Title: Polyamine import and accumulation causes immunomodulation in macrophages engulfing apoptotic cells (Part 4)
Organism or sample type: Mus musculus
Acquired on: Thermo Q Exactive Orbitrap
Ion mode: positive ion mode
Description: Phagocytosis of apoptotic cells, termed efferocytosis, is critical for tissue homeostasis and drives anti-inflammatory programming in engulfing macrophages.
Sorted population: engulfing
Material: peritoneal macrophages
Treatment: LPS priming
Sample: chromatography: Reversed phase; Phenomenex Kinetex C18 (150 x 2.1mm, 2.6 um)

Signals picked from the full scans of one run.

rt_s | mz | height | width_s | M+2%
67 | 201.018 | 4.2e4 | 2 | -
67 | 142.962 | 5.2e4 | 3 | -
67 | 201.990 | 4.6e4 | 2 | -
67 | 131.090 | 4.5e4 | 4 | -
68 | 99.014 | 2.4e5 | 2 | -
68 | 140.021 | 5.1e4 | 5 | -
68 | 312.942 | 4.5e4 | 2 | -
68 | 85.077 | 8.8e5 | 47 | -
68 | 110.522 | 5.6e5 | 3 | -
68 | 100.012 | 1.5e5 | 27 | -
68 | 140.082 | 1.1e5 | 46 | -
68 | 175.108 | 5.4e4 | 7 | -
68 | 129.066 | 1.7e5 | 63 | -
68 | 303.921 | 5.0e4 | 5 | -
68 | 100.087 | 4.4e4 | 2 | -
69 | 83.063 | 1.7e5 | 4 | -
69 | 202.143 | 4.6e4 | 3 | -
70 | 171.993 | 3.2e5 | 48 | -
70 | 111.541 | 2.0e5 | 36 | -
70 | 368.993 | 1.6e5 | 33 | -
70 | 138.066 | 1.1e5 | 74 | -
70 | 324.001 | 9.5e4 | 34 | -
70 | 103.032 | 6.1e4 | 3 | -
70 | 142.961 | 5.3e4 | 3 | -
70 | 156.077 | 5.2e4 | 5 | -
70 | 83.086 | 4.8e4 | 3 | -
70 | 302.913 | 4.8e4 | 2 | -
70 | 114.972 | 4.5e4 | 3 | -
70 | 370.023 | 4.4e4 | 2 | -
70 | 99.014 | 2.5e5 | 3 | -
70 | 120.024 | 1.1e5 | 25 | -
70 | 101.079 | 5.4e4 | 2 | -
70 | 197.117 | 4.7e4 | 12 | -
70 | 130.966 | 1.2e5 | 47 | -
70 | 391.283 | 1.0e5 | 60 | -
70 | 345.991 | 6.7e4 | 3 | -
70 | 187.000 | 6.4e4 | 12 | -
70 | 145.086 | 5.8e4 | 11 | -
70 | 170.081 | 4.8e4 | 4 | -
71 | 173.030 | 1.2e5 | 48 | -
71 | 116.082 | 7.4e4 | 48 | -
71 | 153.077 | 6.3e4 | 18 | -
71 | 102.128 | 5.8e4 | 17 | -
71 | 119.086 | 5.5e4 | 19 | -
71 | 144.138 | 5.3e4 | 8 | -
71 | 139.050 | 4.8e4 | 1 | -
71 | 226.011 | 4.7e4 | 4 | -
71 | 154.086 | 4.6e4 | 8 | -
71 | 126.103 | 2.2e5 | 49 | -
71 | 114.074 | 1.1e5 | 5 | -
71 | 101.035 | 1.3e5 | 74 | -
72 | 186.112 | 5.6e4 | 26 | -
72 | 95.523 | 4.4e4 | 3 | -
72 | 201.972 | 4.4e4 | 4 | -
73 | 178.086 | 5.6e4 | 28 | -
73 | 197.992 | 4.2e4 | 1 | -
73 | 788.986 | 4.2e4 | 3 | -
73 | 218.033 | 9.9e4 | 41 | -
73 | 202.143 | 4.9e4 | 4 | -
73 | 153.055 | 4.5e4 | 3 | -
73 | 365.995 | 1.0e5 | 28 | -
73 | 130.008 | 1.0e5 | 46 | -
73 | 139.123 | 4.9e4 | 2 | -
73 | 350.014 | 4.8e4 | 2 | -
74 | 69.071 | 5.3e4 | 6 | -
74 | 131.070 | 4.9e4 | 7 | -
74 | 712.991 | 5.9e4 | 15 | -
74 | 370.999 | 5.6e4 | 19 | -
74 | 188.128 | 5.5e4 | 5 | -
74 | 344.013 | 9.2e5 | 32 | -
74 | 91.028 | 2.4e5 | 38 | -
74 | 488.998 | 2.0e5 | 32 | -
74 | 708.036 | 1.5e5 | 25 | -
74 | 692.015 | 6.7e4 | 15 | -
74 | 196.039 | 6.5e4 | 14 | -
74 | 238.927 | 4.7e4 | 5 | -
75 | 81.521 | 7.3e5 | 30 | -
75 | 110.522 | 5.1e5 | 3 | -
75 | 217.154 | 6.3e4 | 22 | -
75 | 255.943 | 6.2e4 | 5 | -
75 | 142.961 | 5.2e4 | 7 | -
75 | 133.927 | 5.0e4 | 4 | -
75 | 639.102 | 4.7e4 | 9 | -
75 | 160.972 | 4.5e4 | 3 | -
75 | 95.044 | 4.4e4 | 4 | -
75 | 250.972 | 4.0e4 | 2 | -
75 | 193.973 | 1.2e5 | 37 | -
75 | 186.018 | 5.7e4 | 6 | -
75 | 303.920 | 5.5e4 | 2 | -
75 | 197.992 | 4.8e4 | 4 | -
75 | 227.164 | 4.7e4 | 5 | -
75 | 85.051 | 4.3e4 | 3 | -
75 | 141.054 | 4.1e4 | 4 | -
75 | 87.092 | 2.4e5 | 51 | -
75 | 162.998 | 6.3e4 | 13 | -
75 | 159.076 | 5.4e4 | 19 | -
75 | 142.097 | 5.3e4 | 5 | -
75 | 83.050 | 4.4e4 | 3 | -
75 | 186.131 | 4.4e4 | 10 | -
76 | 348.013 | 3.0e5 | 29 | -
76 | 87.045 | 1.0e5 | 60 | -
76 | 73.066 | 7.8e4 | 43 | -
76 | 213.112 | 4.9e4 | 5 | -
76 | 154.097 | 4.7e4 | 6 | -
76 | 691.010 | 1.2e5 | 25 | -
76 | 82.023 | 5.0e4 | 4 | -
76 | 79.019 | 6.6e5 | 46 | -
76 | 470.987 | 9.8e4 | 33 | -
76 | 317.084 | 7.5e4 | 14 | -
76 | 104.529 | 6.6e4 | 30 | -
76 | 82.066 | 5.5e4 | 15 | -
76 | 709.039 | 4.8e4 | 7 | -
76 | 114.972 | 4.3e4 | 4 | -
77 | 86.024 | 3.9e4 | 3 | -
77 | 160.116 | 5.3e4 | 6 | -
77 | 110.024 | 4.4e4 | 3 | -
77 | 114.074 | 1.1e5 | 7 | -
77 | 129.055 | 6.3e4 | 32 | -
77 | 139.098 | 4.7e4 | 4 | -
77 | 247.964 | 4.6e4 | 3 | -
78 | 175.108 | 5.2e4 | 5 | -
78 | 85.060 | 5.0e4 | 10 | -
78 | 110.522 | 4.2e5 | 2 | -
78 | 162.007 | 1.4e5 | 42 | -
78 | 103.087 | 1.0e5 | 51 | -
78 | 86.084 | 4.6e4 | 2 | -
79 | 131.082 | 3.0e5 | 50 | -
79 | 142.960 | 6.9e4 | 13 | -
79 | 100.087 | 4.5e4 | 3 | -
79 | 173.081 | 4.5e4 | 4 | -
79 | 134.045 | 6.3e4 | 27 | -
79 | 185.153 | 9.9e4 | 59 | -
79 | 346.026 | 9.7e4 | 5 | -
80 | 345.016 | 9.9e4 | 33 | -
80 | 137.096 | 4.7e4 | 3 | -
80 | 147.031 | 4.2e4 | 3 | -
80 | 68.994 | 9.0e4 | 48 | -
80 | 294.100 | 1.3e6 | 31 | -
80 | 354.040 | 4.2e5 | 35 | -
80 | 331.044 | 3.4e5 | 28 | -
80 | 148.977 | 2.0e5 | 47 | -
80 | 120.024 | 1.1e5 | 9 | -
80 | 346.031 | 1.0e5 | 33 | -
80 | 215.979 | 6.0e4 | 10 | -
80 | 152.071 | 4.6e4 | 2 | -
81 | 302.019 | 5.0e5 | 33 | -
81 | 316.082 | 3.3e5 | 31 | -
81 | 92.523 | 9.7e4 | 48 | -
81 | 317.055 | 6.0e4 | 13 | -
81 | 104.046 | 5.1e4 | 14 | -
81 | 185.117 | 4.9e4 | 4 | -
82 | 99.056 | 1.5e6 | 57 | -
82 | 97.992 | 8.1e5 | 54 | -
82 | 88.024 | 6.4e5 | 42 | -
82 | 337.013 | 4.9e5 | 37 | -
82 | 88.040 | 3.9e5 | 66 | -
82 | 97.515 | 3.3e5 | 45 | -
82 | 351.012 | 2.2e5 | 39 | -
82 | 638.099 | 1.8e5 | 20 | -
82 | 102.971 | 1.6e5 | 46 | -
82 | 112.040 | 1.3e5 | 56 | -
82 | 150.014 | 1.2e5 | 50 | -
82 | 189.087 | 1.1e5 | 21 | -
82 | 148.018 | 1.1e5 | 41 | -
82 | 122.019 | 9.9e4 | 29 | -
82 | 175.031 | 9.8e4 | 20 | -
82 | 155.974 | 7.6e4 | 46 | -
82 | 140.071 | 7.3e4 | 59 | -
82 | 335.018 | 6.9e4 | 16 | -
82 | 312.942 | 6.7e4 | 22 | -
82 | 247.092 | 6.5e4 | 20 | -
82 | 336.017 | 6.2e4 | 10 | -
82 | 202.143 | 5.4e4 | 6 | -
82 | 69.071 | 5.3e4 | 7 | -
82 | 114.972 | 5.3e4 | 6 | -
82 | 213.112 | 4.9e4 | 3 | -
82 | 158.154 | 4.8e4 | 15 | -
82 | 349.017 | 5.7e5 | 38 | -
82 | 235.092 | 4.0e5 | 29 | -
82 | 180.159 | 2.7e5 | 60 | -
82 | 116.002 | 2.7e5 | 47 | -
82 | 158.003 | 2.3e5 | 41 | -
82 | 143.039 | 2.0e5 | 42 | -
82 | 84.960 | 1.9e5 | 48 | -
82 | 186.539 | 1.1e5 | 18 | -
82 | 156.966 | 7.6e4 | 46 | -
82 | 255.943 | 6.1e4 | 17 | -
82 | 128.046 | 5.8e4 | 33 | -
82 | 147.990 | 5.4e4 | 3 | -
82 | 139.123 | 4.7e4 | 5 | -
82 | 192.979 | 1.7e5 | 17 | -
82 | 212.011 | 1.1e5 | 12 | -
82 | 204.966 | 6.1e4 | 17 | -
83 | 363.035 | 7.4e5 | 30 | -
83 | 180.989 | 4.3e5 | 46 | -
83 | 177.007 | 3.1e5 | 42 | -
83 | 185.023 | 2.6e5 | 46 | -
83 | 176.055 | 1.1e5 | 25 | -
83 | 481.981 | 8.4e4 | 27 | -
83 | 100.059 | 6.6e4 | 45 | -
83 | 145.086 | 6.5e4 | 20 | -
83 | 447.971 | 4.8e4 | 4 | -
83 | 197.117 | 4.6e4 | 4 | -
83 | 226.011 | 4.5e4 | 2 | -
83 | 110.522 | 6.2e5 | 10 | -
83 | 486.959 | 2.9e5 | 25 | -
83 | 170.985 | 2.6e5 | 27 | -
83 | 164.136 | 1.9e5 | 65 | -
83 | 100.033 | 1.9e5 | 37 | -
83 | 224.011 | 1.5e5 | 32 | -
83 | 129.979 | 1.4e5 | 45 | -
83 | 271.916 | 1.3e5 | 18 | -
83 | 120.981 | 1.1e5 | 45 | -
83 | 209.946 | 9.9e4 | 30 | -
83 | 110.519 | 9.7e4 | 14 | -
83 | 126.990 | 9.3e4 | 45 | -
83 | 87.005 | 9.0e4 | 23 | -
83 | 176.013 | 7.8e4 | 36 | -
83 | 159.101 | 7.2e4 | 57 | -
83 | 145.000 | 7.1e4 | 42 | -
83 | 177.979 | 5.8e4 | 15 | -
83 | 201.990 | 5.6e4 | 18 | -
83 | 247.964 | 5.5e4 | 3 | -
83 | 328.915 | 5.5e4 | 9 | -
83 | 190.966 | 5.3e4 | 6 | -
83 | 119.086 | 5.2e4 | 5 | -
83 | 159.076 | 5.2e4 | 3 | -
83 | 114.967 | 8.8e4 | 42 | -
83 | 128.118 | 4.8e4 | 4 | -
84 | 107.529 | 4.5e4 | 3 | -
84 | 178.086 | 4.4e4 | 1 | -
84 | 99.014 | 3.3e5 | 15 | -
84 | 152.995 | 2.9e5 | 48 | -
84 | 111.969 | 2.5e5 | 46 | -
84 | 70.013 | 2.3e5 | 43 | -
84 | 77.999 | 1.6e5 | 20 | -
84 | 127.050 | 1.5e5 | 24 | -
84 | 124.039 | 1.5e5 | 75 | -
84 | 116.036 | 1.2e5 | 32 | -
84 | 174.012 | 1.2e5 | 14 | -
84 | 72.938 | 8.3e4 | 40 | -
84 | 173.960 | 7.5e4 | 5 | -
84 | 156.065 | 4.6e4 | 4 | -
84 | 82.538 | 1.7e5 | 45 | -
84 | 157.974 | 1.3e5 | 28 | -
84 | 115.039 | 6.0e4 | 54 | -
84 | 103.510 | 4.6e4 | 3 | -
85 | 137.082 | 7.0e4 | 22 | -
85 | 119.037 | 5.1e4 | 3 | -
85 | 82.066 | 4.5e4 | 3 | -
85 | 101.060 | 1.8e5 | 69 | -
85 | 145.061 | 1.3e5 | 61 | -
85 | 113.035 | 5.4e4 | 29 | -
85 | 131.090 | 4.4e4 | 3 | -
85 | 200.995 | 2.1e5 | 29 | -
85 | 287.888 | 6.1e4 | 6 | -
85 | 118.123 | 5.0e4 | 3 | -
86 | 115.017 | 1.5e5 | 40 | -
86 | 358.020 | 6.2e4 | 27 | -
86 | 173.081 | 4.3e4 | 5 | -
86 | 137.081 | 5.5e4 | 2 | -
86 | 253.010 | 5.4e4 | 16 | -
87 | 145.035 | 3.0e5 | 51 | -
87 | 114.074 | 1.1e5 | 10 | -
87 | 183.985 | 8.1e4 | 5 | -
87 | 128.019 | 7.2e4 | 40 | -
87 | 355.042 | 7.0e4 | 27 | -
87 | 353.026 | 6.6e4 | 26 | -
87 | 97.969 | 6.3e4 | 36 | -
87 | 178.086 | 5.7e4 | 15 | -
87 | 175.090 | 5.1e4 | 18 | -
87 | 197.117 | 5.0e4 | 15 | -
87 | 153.077 | 5.0e4 | 11 | -
87 | 202.143 | 4.8e4 | 4 | -
87 | 170.081 | 4.7e4 | 6 | -
87 | 163.965 | 4.5e4 | 4 | -
87 | 166.086 | 8.0e5 | 9 | -
87 | 151.035 | 2.2e5 | 50 | -
87 | 139.963 | 1.4e5 | 44 | -
87 | 93.055 | 1.3e5 | 51 | -
87 | 171.005 | 1.0e5 | 55 | -
87 | 114.964 | 9.0e4 | 44 | -
87 | 155.990 | 8.8e4 | 32 | -
87 | 293.111 | 8.4e4 | 27 | -
87 | 113.024 | 7.6e4 | 17 | -
87 | 152.947 | 7.4e4 | 34 | -
87 | 96.961 | 6.0e4 | 13 | -
87 | 142.061 | 5.9e4 | 1 | -
87 | 182.993 | 5.3e4 | 3 | -
87 | 267.006 | 5.1e4 | 4 | -
87 | 186.131 | 5.0e4 | 5 | -
87 | 139.050 | 4.7e4 | 7 | -
87 | 76.042 | 4.5e4 | 3 | -
87 | 188.978 | 4.7e4 | 3 | -
87 | 110.024 | 4.5e4 | 2 | -
87 | 163.098 | 4.3e4 | 3 | -
87 | 141.055 | 4.1e4 | 5 | -
88 | 120.024 | 1.1e5 | 9 | -
88 | 120.081 | 3.6e5 | 13 | -
88 | 107.031 | 1.4e5 | 36 | -
88 | 210.007 | 6.4e4 | 5 | -
88 | 352.044 | 5.5e4 | 3 | -
88 | 353.043 | 4.9e4 | 5 | -
88 | 104.054 | 4.6e4 | 3 | -
88 | 82.066 | 4.5e4 | 3 | -
89 | 130.097 | 1.1e5 | 54 | -
89 | 250.146 | 7.9e4 | 61 | -
89 | 250.972 | 7.1e4 | 18 | -
89 | 196.039 | 5.7e4 | 18 | -
89 | 95.524 | 5.3e4 | 2 | -
89 | 185.117 | 4.6e4 | 4 | -
89 | 119.014 | 4.4e4 | 4 | -
89 | 434.990 | 4.1e4 | 4 | -
89 | 355.024 | 1.6e5 | 36 | -
89 | 123.041 | 1.1e5 | 51 | -
89 | 186.018 | 5.9e4 | 14 | -
89 | 224.988 | 5.6e4 | 3 | -
89 | 109.065 | 5.2e4 | 22 | -
89 | 201.018 | 4.8e4 | 5 | -
89 | 81.521 | 7.0e5 | 22 | -
89 | 104.031 | 1.6e5 | 54 | -
89 | 157.086 | 1.5e5 | 61 | -
89 | 179.063 | 6.0e4 | 18 | -
90 | 119.037 | 6.3e4 | 7 | -
90 | 175.107 | 5.1e4 | 16 | -
90 | 110.522 | 4.3e5 | 5 | -
90 | 159.076 | 5.3e4 | 14 | -
90 | 130.123 | 4.6e4 | 7 | -
90 | 187.132 | 4.6e4 | 3 | -
90 | 186.131 | 4.4e4 | 3 | -
91 | 147.990 | 5.1e4 | 9 | -
91 | 156.065 | 5.6e4 | 12 | -
91 | 111.044 | 5.3e4 | 26 | -
91 | 213.112 | 4.3e4 | 3 | -
91 | 139.112 | 8.4e4 | 59 | -
91 | 129.055 | 6.1e4 | 15 | -
91 | 303.920 | 4.6e4 | 8 | -
92 | 100.033 | 1.7e5 | 10 | -
92 | 119.086 | 5.0e4 | 15 | -
92 | 172.133 | 4.7e4 | 5 | -
92 | 139.049 | 4.2e4 | 2 | -
92 | 145.049 | 4.3e4 | 3 | -
92 | 177.957 | 3.9e4 | 3 | -
92 | 170.957 | 4.7e4 | 7 | -
93 | 85.065 | 1.0e5 | 61 | -
93 | 131.070 | 5.3e4 | 3 | -
93 | 173.081 | 4.9e4 | 4 | -
93 | 153.077 | 4.9e4 | 12 | -
93 | 153.055 | 4.3e4 | 8 | -
93 | 156.077 | 4.0e4 | 6 | -
93 | 197.153 | 7.1e4 | 58 | -
93 | 153.127 | 5.6e4 | 28 | -
93 | 335.018 | 5.5e4 | 10 | -
93 | 141.054 | 4.5e4 | 4 | -
93 | 158.961 | 1.1e6 | 48 | -
93 | 102.536 | 6.3e5 | 56 | -
93 | 129.091 | 1.1e5 | 70 | -
93 | 126.077 | 6.1e4 | 15 | -
93 | 95.524 | 5.0e4 | 6 | -
93 | 227.164 | 4.5e4 | 12 | -
93 | 102.038 | 4.2e4 | 5 | -
93 | 80.027 | 4.0e4 | 7 | -
94 | 97.969 | 4.2e4 | 3 | -
94 | 89.035 | 1.0e5 | 54 | -
94 | 123.067 | 3.9e4 | 9 | -
94 | 137.082 | 6.0e4 | 13 | -
94 | 69.071 | 5.2e4 | 10 | -
95 | 99.045 | 2.5e5 | 65 | -
95 | 209.153 | 5.4e4 | 39 | -
95 | 131.090 | 4.9e4 | 9 | -
95 | 352.045 | 4.7e4 | 8 | -
95 | 72.938 | 3.7e4 | 2 | -
96 | 176.972 | 3.2e5 | 47 | -
96 | 110.522 | 2.8e5 | 5 | -
96 | 139.982 | 2.3e5 | 39 | -
96 | 99.014 | 1.8e5 | 4 | -
96 | 337.061 | 1.6e5 | 17 | -
96 | 378.040 | 1.3e5 | 39 | -
96 | 180.063 | 8.3e4 | 13 | -
96 | 120.024 | 7.9e4 | 4 | -
96 | 158.972 | 7.8e4 | 34 | -
96 | 293.083 | 7.7e4 | 5 | -
96 | 167.042 | 7.5e4 | 27 | -
96 | 358.995 | 6.0e4 | 31 | -
96 | 434.990 | 4.7e4 | 3 | -
96 | 140.021 | 4.1e4 | 3 | -
96 | 187.108 | 3.9e4 | 6 | -
96 | 220.934 | 3.9e4 | 3 | -
96 | 90.977 | 1.5e5 | 9 | -
96 | 166.026 | 4.5e4 | 4 | -
96 | 158.129 | 4.4e4 | 3 | -
97 | 112.520 | 9.1e4 | 4 | -
98 | 187.000 | 4.9e4 | 2 | -
98 | 99.014 | 1.3e5 | 7 | -
98 | 224.128 | 8.1e5 | 11 | -
98 | 370.999 | 5.0e4 | 5 | -
98 | 345.016 | 4.5e4 | 2 | -
98 | 187.132 | 4.3e4 | 5 | -
98 | 151.112 | 4.2e4 | 8 | -
98 | 436.341 | 3.4e4 | 2 | -
